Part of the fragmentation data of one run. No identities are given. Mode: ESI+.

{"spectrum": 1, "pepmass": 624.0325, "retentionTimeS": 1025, "mz": [622.029, 540.004, 477.987, 558.014, 475.991], "RelativeIntensity": [100, 11, 5, 4, 3]}

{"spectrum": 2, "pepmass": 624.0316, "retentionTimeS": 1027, "mz": [622.029, 540.005, 477.988, 558.015, 475.992], "RelativeIntensity": [100, 13, 5, 4, 3]}

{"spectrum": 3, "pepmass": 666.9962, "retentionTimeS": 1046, "mz": [622.026, 623.029, 540.001, 602.023, 317.974, 464.954, 518.010, 412.117, 512.284, 517.769], "RelativeIntensity": [100, 17, 14, 7, 7, 6, 6, 6, 6, 6]}

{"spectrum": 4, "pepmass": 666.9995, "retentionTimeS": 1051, "mz": [622.027, 623.022, 129.098, 540.004, 270.990, 400.260, 540.063, 294.771, 424.120, 320.047], "RelativeIntensity": [100, 37, 16, 12, 12, 12, 11, 11, 11, 11]}

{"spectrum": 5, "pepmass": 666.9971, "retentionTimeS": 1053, "mz": [622.028, 540.005, 623.030, 561.992, 211.152, 399.179, 477.986, 495.932, 191.126, 342.242], "RelativeIntensity": [100, 22, 14, 13, 12, 11, 11, 11, 10, 10]}

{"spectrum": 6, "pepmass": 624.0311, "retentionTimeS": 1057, "mz": [622.029, 540.005, 477.987, 558.015, 393.969], "RelativeIntensity": [100, 12, 5, 4, 4]}

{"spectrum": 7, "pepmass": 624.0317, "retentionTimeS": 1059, "mz": [622.029, 540.005, 477.988, 558.014, 393.969], "RelativeIntensity": [100, 11, 5, 4, 3]}

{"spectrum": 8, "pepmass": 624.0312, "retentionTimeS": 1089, "mz": [622.029, 540.004, 477.987, 558.014, 455.986, 393.969], "RelativeIntensity": [100, 11, 5, 4, 3, 3]}

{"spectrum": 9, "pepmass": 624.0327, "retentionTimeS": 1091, "mz": [622.029, 540.005, 477.988, 558.015, 475.991, 393.969], "RelativeIntensity": [100, 12, 6, 4, 3, 3]}

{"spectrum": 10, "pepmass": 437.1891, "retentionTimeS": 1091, "mz": [437.192, 381.054, 291.902, 252.925, 219.047, 325.798, 303.120, 238.847, 395.249, 149.091], "RelativeIntensity": [100, 13, 11, 10, 10, 10, 10, 10, 9, 9]}

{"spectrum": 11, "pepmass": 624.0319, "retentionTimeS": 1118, "mz": [622.028, 540.005, 477.987, 558.014], "RelativeIntensity": [100, 12, 5, 4]}

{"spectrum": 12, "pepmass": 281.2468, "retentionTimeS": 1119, "mz": [149.024, 150.028, 121.031, 95.085, 121.100, 110.107, 109.099, 117.068, 247.235, 181.099], "RelativeIntensity": [100, 16, 12, 9, 8, 7, 6, 6, 6, 6]}

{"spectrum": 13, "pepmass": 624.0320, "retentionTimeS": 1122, "mz": [622.028, 540.004, 477.988, 558.014, 393.969], "RelativeIntensity": [100, 12, 4, 4, 3]}

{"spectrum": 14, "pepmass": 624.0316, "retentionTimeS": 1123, "mz": [622.028, 540.004, 477.987, 558.015, 475.992], "RelativeIntensity": [100, 12, 4, 4, 3]}

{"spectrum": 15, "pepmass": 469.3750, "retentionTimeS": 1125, "mz": [469.375, 287.171, 288.175, 104.970, 466.535, 267.080, 275.167, 234.072, 315.197, 179.175], "RelativeIntensity": [100, 85, 18, 17, 11, 10, 10, 10, 9, 9]}

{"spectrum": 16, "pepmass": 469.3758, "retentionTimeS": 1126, "mz": [469.377, 287.173, 288.172, 466.530, 128.980, 430.183, 348.162, 313.949, 233.134, 107.083], "RelativeIntensity": [100, 40, 21, 12, 9, 9, 9, 8, 8, 8]}

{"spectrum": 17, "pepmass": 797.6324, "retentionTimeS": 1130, "mz": [351.248, 469.375, 352.253, 470.380, 473.155, 469.327, 427.151, 305.241, 287.173, 470.321], "RelativeIntensity": [100, 49, 22, 16, 12, 11, 10, 7, 6, 6]}

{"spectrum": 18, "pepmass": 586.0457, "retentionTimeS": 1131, "mz": [558.016, 586.043, 476.001, 476.980, 301.141, 287.946, 330.242, 559.023, 433.979, 413.974], "RelativeIntensity": [100, 52, 17, 15, 12, 12, 12, 11, 10, 10]}

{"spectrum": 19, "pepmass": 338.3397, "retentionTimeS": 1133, "mz": [338.340, 121.100, 126.091, 293.298, 257.236, 192.141, 91.054, 97.062, 283.135, 129.068], "RelativeIntensity": [100, 21, 13, 12, 11, 11, 11, 11, 11, 10]}

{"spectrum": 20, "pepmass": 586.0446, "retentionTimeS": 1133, "mz": [558.015, 586.043, 559.013, 475.992, 319.254, 393.969, 455.982, 331.947, 421.348, 212.915], "RelativeIntensity": [100, 43, 22, 19, 18, 17, 16, 14, 10, 10]}

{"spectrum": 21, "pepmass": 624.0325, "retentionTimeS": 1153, "mz": [622.029, 540.006, 477.988, 475.991, 558.015, 624.033, 393.969], "RelativeIntensity": [100, 12, 5, 4, 3, 3, 3]}

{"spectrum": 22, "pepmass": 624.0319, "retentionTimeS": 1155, "mz": [622.029, 540.005, 477.989, 558.016, 393.971], "RelativeIntensity": [100, 11, 6, 4, 4]}

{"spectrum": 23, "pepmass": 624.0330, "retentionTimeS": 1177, "mz": [622.029, 540.005, 477.988, 558.015, 393.969], "RelativeIntensity": [100, 11, 5, 4, 3]}

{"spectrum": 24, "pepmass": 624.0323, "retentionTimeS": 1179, "mz": [622.029, 540.005, 477.988, 558.017, 393.970, 475.992], "RelativeIntensity": [100, 13, 6, 5, 4, 3]}

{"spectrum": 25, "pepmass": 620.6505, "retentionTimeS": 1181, "mz": [540.005, 477.988, 558.015, 475.994, 393.971, 455.985, 415.972, 331.952, 413.975, 541.008], "RelativeIntensity": [100, 42, 31, 24, 24, 19, 15, 13, 13, 13]}

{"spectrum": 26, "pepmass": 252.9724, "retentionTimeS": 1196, "mz": [115.963, 117.959, 119.956, 125.958, 229.958, 152.948, 172.910, 175.136, 153.936, 231.904], "RelativeIntensity": [100, 61, 19, 15, 11, 10, 8, 7, 7, 7]}

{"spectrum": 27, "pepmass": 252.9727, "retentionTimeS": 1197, "mz": [117.959, 115.963, 133.971, 119.952, 136.972, 121.958, 209.952, 152.035, 167.858, 98.961], "RelativeIntensity": [100, 77, 34, 18, 12, 11, 10, 10, 10, 10]}

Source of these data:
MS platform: maXis
Sample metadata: run type: blank
Study: Cave Bacteria Metabolic Profiling
